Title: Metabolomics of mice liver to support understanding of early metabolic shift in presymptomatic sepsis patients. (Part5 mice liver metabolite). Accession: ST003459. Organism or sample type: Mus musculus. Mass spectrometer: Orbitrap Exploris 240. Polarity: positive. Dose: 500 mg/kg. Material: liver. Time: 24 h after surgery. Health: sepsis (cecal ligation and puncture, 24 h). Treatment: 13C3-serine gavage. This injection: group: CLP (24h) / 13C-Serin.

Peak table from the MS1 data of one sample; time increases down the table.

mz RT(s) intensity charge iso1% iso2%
475.263 393 1.9e5 - - -
501.245 393 1.9e5 - - -
478.272 394 1.7e6 2 55 -
488.308 394 1.2e6 1 30 -
345.213 394 1.0e6 - - -
494.282 394 5.9e5 - - -
364.227 394 5.7e5 - - -
638.053 394 5.3e5 3 126 -
688.404 394 5.1e5 - - -
690.131 394 4.9e5 - - -
367.194 394 4.3e5 - - -
689.879 394 3.4e5 2 120 -
575.322 394 2.8e5 - - -
529.951 394 2.5e5 3 145 -
417.169 394 1.9e5 - - -
726.907 394 1.9e5 - - -
598.356 394 1.9e6 - - -
620.338 394 1.5e6 - - -
781.402 394 8.0e5 2 88 -
332.218 394 7.1e5 - - -
132.102 394 6.8e5 - - -
566.297 394 5.9e5 3 79 -
740.392 394 5.6e5 - - -
740.142 394 5.0e5 - - -
334.177 394 4.3e5 - - -
867.689 394 2.4e5 - - -
201.123 394 1.9e5 - - -
260.161 395 1.8e6 - - -
874.831 395 1.1e6 - - -
282.143 395 1.1e6 - - -
371.235 395 1.0e6 - - -
729.194 395 9.7e5 3 69 -
875.032 395 9.6e5 - - -
874.631 395 9.2e5 - - -
729.027 395 9.0e5 3 92 -
509.201 395 8.4e5 - - -
487.219 395 7.4e5 - - -
697.705 395 5.9e5 3 111 -
516.314 395 5.4e5 - - -
799.803 395 5.2e5 - - -
874.429 395 4.9e5 - - -
800.003 395 4.8e5 - - -
695.055 395 4.7e5 - - -
799.603 395 4.5e5 - - -
775.741 395 3.7e5 - - -
223.154 395 2.1e5 - - -
472.325 396 1.9e6 1 23 -
511.347 396 1.6e6 - - -
846.468 396 1.5e6 2 97 -
612.041 396 7.3e5 3 75 -
875.232 396 7.2e5 - - -
558.832 396 6.8e5 - - -
603.849 396 5.9e5 2 59 -
796.600 396 5.4e5 - - -
688.696 396 4.4e5 3 121 -
788.412 396 3.8e5 - - -
877.443 396 3.8e5 - - -
489.774 396 3.5e5 - - -
652.375 396 2.7e5 - - -
731.365 396 2.6e5 - - -
607.369 396 1.6e6 3 118 -
302.207 396 1.5e6 - - -
796.800 396 1.2e6 - - -
358.174 396 1.1e6 - - -
256.166 396 1.1e6 - - -
797.200 396 1.0e6 - - -
796.999 396 9.9e5 - - -
524.003 396 9.3e5 3 129 -
497.793 396 8.6e5 2 51 -
296.158 396 8.4e5 - - -
646.320 396 8.1e5 - - -
324.189 396 8.0e5 - - -
492.269 396 7.6e5 2 66 -
574.319 396 7.1e5 - - -
797.400 396 6.9e5 - - -
797.602 396 6.3e5 - - -
849.100 396 5.9e5 3 93 -
580.369 396 5.6e5 - - -
490.287 396 5.3e5 - - -
247.144 396 5.1e5 - - -
331.989 396 5.0e5 - - -
171.113 396 4.7e5 - - -
785.999 396 4.4e5 - - -
511.792 396 4.1e5 2 78 -
877.634 396 3.7e5 - - -
910.551 396 3.3e5 - - -
346.234 396 3.3e5 - - -
828.410 396 2.4e5 - - -
373.281 397 2.0e6 1 19 -
368.161 397 1.5e6 - - -
413.755 397 1.1e6 - - -
518.800 397 6.9e5 - - -
858.453 397 6.3e5 - - -
755.384 397 5.1e5 - - -
510.782 397 4.9e5 - - -
382.245 397 4.5e5 - - -
637.077 397 3.3e5 - - -
755.915 397 2.5e5 - - -
449.040 398 1.7e6 - - -
449.441 398 1.5e6 - - -
